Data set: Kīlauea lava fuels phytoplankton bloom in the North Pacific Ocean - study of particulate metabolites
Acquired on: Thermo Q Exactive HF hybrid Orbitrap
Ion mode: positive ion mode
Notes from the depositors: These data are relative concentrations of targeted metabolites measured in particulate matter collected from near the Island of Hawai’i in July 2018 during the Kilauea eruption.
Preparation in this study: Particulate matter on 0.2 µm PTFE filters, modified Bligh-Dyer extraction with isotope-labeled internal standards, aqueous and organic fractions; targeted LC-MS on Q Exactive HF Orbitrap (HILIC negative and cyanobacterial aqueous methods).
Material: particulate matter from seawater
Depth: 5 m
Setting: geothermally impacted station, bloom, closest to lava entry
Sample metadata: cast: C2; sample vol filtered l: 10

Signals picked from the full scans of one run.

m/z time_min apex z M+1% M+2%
208.6147 9.12 6.5e5 2 25 -
109.1016 9.12 8.1e4 - - -
112.0375 9.12 5.4e4 - - -
272.2221 9.12 7.4e5 1 16 -
255.1955 9.12 5.3e5 1 17 -
191.1795 9.12 1.7e5 - - -
375.1957 9.12 1.7e5 1 18 -
277.1774 9.12 1.5e5 1 20 -
334.1690 9.12 1.4e5 1 18 -
300.2534 9.12 7.9e4 - - -
135.1170 9.12 5.3e4 - - -
444.2603 9.12 4.5e4 - - -
237.1850 9.12 4.5e4 - - -
188.1014 9.13 2.9e5 2 27 -
254.2115 9.13 1.0e5 - - -
102.0414 9.13 7.6e4 - - -
180.1127 9.13 7.0e4 - - -
380.1746 9.13 8.4e4 - - -
167.5485 9.13 8.3e4 - - -
317.1705 9.13 4.0e4 - - -
188.5635 9.15 2.3e5 - - -
227.2006 9.15 1.0e5 - - -
111.0206 9.17 4.5e5 - - -
95.0497 9.17 2.0e5 - - -
210.6123 9.17 4.3e4 - - -
259.1906 9.18 6.3e4 - - -
379.1907 9.18 4.3e4 - - -
183.9883 9.18 3.8e4 - - -
209.0767 9.19 7.3e4 - - -
297.2062 9.19 4.6e4 - - -
279.1956 9.19 4.0e4 - - -
269.2112 9.19 3.9e4 - - -
199.9880 9.20 7.3e5 - - -
444.2603 9.20 5.6e4 - - -
440.3010 9.21 5.0e4 - - -
318.3005 9.21 5.0e5 1 20 -
126.0055 9.21 7.2e4 - - -
341.1961 9.22 6.1e4 - - -
197.0201 9.22 5.4e4 - - -
288.2534 9.23 6.7e4 - - -
